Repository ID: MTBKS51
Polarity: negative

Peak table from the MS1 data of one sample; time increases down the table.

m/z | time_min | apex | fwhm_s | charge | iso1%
188.856 | 9.61 | 5.1e0 | 2 | - | -
165.896 | 9.62 | 5.1e0 | 5 | - | -
173.872 | 9.63 | 1.8e1 | 5 | - | -
207.839 | 9.63 | 1.0e1 | 7 | - | -
162.983 | 9.64 | 1.3e1 | 13 | - | -
186.888 | 9.64 | 6.1e0 | 3 | - | -
103.919 | 9.65 | 1.4e1 | 4 | - | -
145.928 | 9.66 | 1.5e1 | 8 | - | -
101.940 | 9.66 | 1.4e1 | 3 | - | -
195.810 | 9.66 | 8.5e0 | 6 | - | -
112.982 | 9.67 | 5.1e0 | 3 | - | -
125.929 | 9.67 | 1.8e1 | 6 | - | -
160.843 | 9.67 | 1.6e1 | 4 | - | -
118.932 | 9.67 | 9.1e0 | 4 | - | -
174.878 | 9.68 | 1.7e1 | 3 | - | -
173.869 | 9.68 | 1.1e1 | 4 | - | -
151.885 | 9.68 | 6.1e0 | 6 | - | -
168.842 | 9.68 | 5.9e0 | 9 | - | -
368.977 | 9.69 | 2.5e1 | 8 | - | -
134.894 | 9.69 | 2.2e1 | 13 | - | -
218.870 | 9.69 | 7.1e0 | 2 | - | -
218.990 | 9.69 | 6.1e0 | 3 | - | -
127.871 | 9.70 | 2.5e1 | 11 | - | -
164.839 | 9.72 | 7.1e0 | 6 | - | -
197.813 | 9.72 | 1.3e1 | 7 | - | -
126.935 | 9.73 | 4.2e0 | 7 | - | -
172.832 | 9.74 | 1.1e1 | 5 | - | -
173.881 | 9.74 | 1.0e1 | 3 | - | -
179.839 | 9.74 | 5.1e0 | 4 | - | -
125.875 | 9.75 | 3.7e1 | 14 | - | -
146.939 | 9.75 | 1.7e1 | 10 | - | -
118.997 | 9.75 | 8.2e0 | 14 | - | -
218.873 | 9.75 | 8.1e0 | 3 | - | -
114.938 | 9.77 | 1.4e1 | 3 | - | -
174.880 | 9.77 | 1.4e1 | 5 | - | -
207.833 | 9.77 | 9.8e0 | 5 | - | -
163.844 | 9.77 | 6.4e0 | 5 | - | -
122.892 | 9.78 | 9.1e0 | 3 | - | -
127.938 | 9.78 | 4.1e0 | 6 | - | -
101.943 | 9.78 | 9.1e0 | 3 | - | -
127.870 | 9.79 | 1.9e1 | 3 | - | -
136.900 | 9.79 | 1.2e1 | 3 | - | -
339.205 | 9.79 | 1.2e1 | 6 | - | -
135.902 | 9.79 | 8.2e0 | 7 | - | -
199.861 | 9.79 | 8.1e0 | 4 | - | -
170.873 | 9.79 | 6.1e0 | 4 | - | -
128.926 | 9.80 | 4.1e0 | 5 | - | -
170.836 | 9.81 | 1.1e1 | 4 | - | -
141.871 | 9.81 | 1.1e1 | 5 | - | -
100.930 | 9.82 | 2.6e1 | 5 | - | -
117.929 | 9.83 | 2.8e1 | 8 | - | -
134.897 | 9.83 | 2.2e1 | 3 | - | -
584.199 | 9.83 | 2.6e1 | 6 | - | -
168.987 | 9.83 | 9.1e0 | 10 | - | -
584.180 | 9.84 | 2.4e1 | 4 | - | -
129.865 | 9.84 | 5.1e0 | 5 | - | -
137.010 | 9.86 | 3.6e1 | 22 | - | -
127.873 | 9.86 | 2.4e1 | 23 | - | -
114.933 | 9.86 | 1.4e1 | 7 | - | -
178.975 | 9.86 | 9.1e0 | 4 | - | -
174.830 | 9.86 | 6.7e0 | 4 | - | -
144.925 | 9.87 | 1.4e1 | 7 | - | -
337.203 | 9.87 | 3.0e0 | 3 | - | -
102.952 | 9.88 | 2.5e1 | 6 | - | -
173.870 | 9.88 | 1.4e1 | 8 | - | -
339.200 | 9.88 | 1.2e1 | 4 | - | -
168.994 | 9.88 | 6.4e0 | 4 | - | -
179.843 | 9.88 | 6.1e0 | 5 | - | -
486.271 | 9.89 | 2.1e1 | 6 | - | -
459.224 | 9.89 | 1.7e1 | 5 | - | -
103.921 | 9.89 | 1.4e1 | 12 | - | -
253.095 | 9.89 | 1.3e1 | 9 | - | -
165.906 | 9.89 | 7.3e0 | 4 | - | -
117.925 | 9.90 | 3.2e1 | 4 | - | -
586.213 | 9.92 | 3.0e0 | 5 | - | -
630.199 | 9.93 | 1.2e1 | 6 | - | -
215.877 | 9.93 | 9.6e0 | 4 | - | -
123.907 | 9.94 | 8.1e0 | 4 | - | -
533.281 | 9.94 | 6.1e0 | 5 | - | -
141.867 | 9.94 | 4.1e0 | 3 | - | -
102.947 | 9.94 | 3.4e1 | 19 | - | -
134.895 | 9.94 | 2.8e1 | 16 | - | -
134.986 | 9.96 | 1.3e1 | 8 | - | -
112.984 | 9.96 | 1.0e1 | 3 | - | -
199.852 | 9.97 | 1.8e1 | 8 | - | -
206.973 | 9.97 | 1.5e1 | 5 | - | -
187.850 | 9.97 | 1.1e1 | 6 | - | -
195.815 | 9.97 | 9.1e0 | 5 | - | -
532.281 | 9.98 | 1.7e1 | 5 | - | -
170.832 | 9.99 | 1.3e1 | 4 | - | -
164.841 | 9.99 | 9.4e0 | 4 | - | -
469.787 | 9.99 | 8.1e0 | 4 | - | -
162.987 | 9.99 | 6.5e0 | 3 | - | -
137.010 | 10.00 | 3.6e1 | 8 | - | -
218.860 | 10.00 | 1.2e1 | 4 | - | -
195.811 | 10.00 | 1.0e1 | 4 | - | -
117.923 | 10.01 | 2.7e1 | 3 | - | -
162.838 | 10.03 | 1.4e1 | 6 | - | -
103.924 | 10.03 | 1.3e1 | 4 | - | -
160.842 | 10.05 | 1.8e1 | 5 | - | -
584.196 | 10.05 | 1.5e1 | 6 | - | -
199.855 | 10.05 | 1.3e1 | 5 | - | -
630.189 | 10.06 | 9.4e0 | 3 | - | -
649.325 | 10.06 | 9.1e0 | 3 | - | -
144.921 | 10.07 | 1.8e1 | 7 | - | -
180.869 | 10.07 | 8.1e0 | 5 | - | -
249.187 | 10.08 | 3.4e1 | 5 | - | -
774.298 | 10.08 | 1.3e1 | 4 | - | -
172.832 | 10.08 | 1.3e1 | 5 | - | -
157.869 | 10.08 | 5.1e0 | 3 | - | -
460.217 | 10.08 | 5.1e0 | 2 | - | -
137.008 | 10.09 | 3.6e1 | 23 | - | -
197.813 | 10.09 | 1.7e1 | 3 | - | -
136.893 | 10.09 | 1.4e1 | 3 | - | -
125.876 | 10.10 | 3.3e1 | 17 | - | -
217.854 | 10.10 | 6.1e0 | 5 | - | -
262.856 | 10.11 | 7.0e0 | 4 | - | -
125.929 | 10.11 | 1.7e1 | 4 | - | -
199.808 | 10.11 | 9.1e0 | 4 | - | -
122.893 | 10.11 | 8.1e0 | 5 | - | -
207.822 | 10.11 | 4.1e0 | 5 | - | -
197.808 | 10.12 | 1.5e1 | 3 | - | -
774.267 | 10.12 | 9.1e0 | 3 | - | -
164.834 | 10.12 | 7.1e0 | 5 | - | -
521.258 | 10.12 | 6.1e0 | 4 | - | -
127.870 | 10.13 | 1.4e1 | 4 | - | -
168.838 | 10.13 | 1.1e1 | 4 | - | -
215.870 | 10.13 | 7.6e0 | 5 | - | -
119.921 | 10.13 | 5.1e0 | 4 | - | -
179.838 | 10.14 | 4.8e0 | 4 | - | -
100.933 | 10.15 | 3.4e1 | 53 | - | -
117.929 | 10.15 | 2.9e1 | 5 | - | -
187.852 | 10.15 | 9.1e0 | 3 | - | -
135.894 | 10.15 | 8.1e0 | 5 | - | -
134.892 | 10.16 | 2.2e1 | 5 | - | -
174.878 | 10.16 | 1.4e1 | 7 | - | -
178.975 | 10.16 | 8.8e0 | 6 | - | -
129.867 | 10.16 | 7.1e0 | 4 | - | -
146.935 | 10.16 | 1.5e1 | 6 | - | -
217.860 | 10.16 | 1.1e1 | 9 | - | -
339.197 | 10.16 | 1.0e1 | 3 | - | -
170.833 | 10.16 | 6.1e0 | 4 | - | -
206.972 | 10.17 | 1.7e1 | 5 | - | -
199.858 | 10.17 | 9.1e0 | 4 | - | -
195.813 | 10.18 | 1.3e1 | 5 | - | -
187.976 | 10.18 | 7.6e0 | 5 | - | -
172.828 | 10.19 | 1.1e1 | 5 | - | -
253.094 | 10.20 | 8.1e0 | 3 | - | -
262.860 | 10.22 | 9.0e0 | 6 | - | -
126.884 | 10.22 | 3.0e0 | 4 | - | -
145.931 | 10.22 | 1.2e1 | 7 | - | -
521.252 | 10.23 | 7.1e0 | 5 | - | -
162.841 | 10.24 | 2.3e1 | 8 | - | -
164.841 | 10.24 | 6.1e0 | 10 | - | -
677.343 | 10.25 | 1.0e1 | 4 | - | -
168.838 | 10.26 | 8.9e0 | 5 | - | -
206.974 | 10.27 | 1.7e1 | 7 | - | -
293.172 | 10.27 | 4.1e0 | 4 | - | -
141.868 | 10.28 | 1.2e1 | 6 | - | -
532.285 | 10.28 | 1.2e1 | 3 | - | -
114.937 | 10.29 | 1.5e1 | 3 | - | -
722.356 | 10.30 | 1.1e1 | 5 | - | -
774.280 | 10.30 | 9.1e0 | 7 | - | -
137.012 | 10.32 | 2.8e1 | 4 | - | -
159.873 | 10.32 | 1.1e1 | 7 | - | -
676.357 | 10.33 | 1.8e1 | 4 | - | -
118.990 | 10.33 | 1.1e1 | 6 | - | -
143.867 | 10.33 | 9.1e0 | 7 | - | -
135.899 | 10.33 | 8.1e0 | 4 | - | -
151.873 | 10.33 | 6.1e0 | 5 | - | -
125.928 | 10.34 | 1.8e1 | 5 | - | -
197.811 | 10.36 | 1.8e1 | 3 | - | -
405.276 | 10.36 | 9.1e0 | 4 | - | -
164.838 | 10.37 | 5.1e0 | 5 | - | -
227.787 | 10.37 | 5.1e0 | 4 | - | -
123.881 | 10.37 | 4.1e0 | 3 | - | -
103.921 | 10.38 | 1.1e1 | 9 | - | -
188.848 | 10.38 | 6.0e0 | 6 | - | -
262.861 | 10.38 | 1.3e1 | 5 | - | -
137.011 | 10.39 | 3.2e1 | 6 | - | -
144.923 | 10.39 | 1.1e1 | 4 | - | -
217.864 | 10.39 | 1.0e1 | 6 | - | -
172.834 | 10.39 | 9.7e0 | 4 | - | -
178.981 | 10.39 | 7.7e0 | 6 | - | -
122.894 | 10.39 | 7.1e0 | 6 | - | -
134.897 | 10.40 | 2.3e1 | 6 | - | -
173.874 | 10.40 | 1.8e1 | 9 | - | -
180.871 | 10.40 | 7.6e0 | 5 | - | -
153.868 | 10.40 | 6.1e0 | 5 | - | -
199.857 | 10.41 | 1.5e1 | 4 | - | -
172.866 | 10.41 | 1.2e1 | 4 | - | -
118.928 | 10.41 | 1.0e1 | 4 | - | -
162.982 | 10.42 | 1.5e1 | 3 | - | -
218.867 | 10.43 | 1.1e1 | 2 | - | -
174.869 | 10.44 | 1.9e1 | 5 | - | -
162.834 | 10.44 | 1.4e1 | 4 | - | -
135.901 | 10.44 | 1.0e1 | 6 | - | -
125.873 | 10.46 | 3.0e1 | 4 | - | -
195.814 | 10.46 | 1.6e1 | 7 | - | -
368.977 | 10.46 | 4.1e0 | 4 | - | -
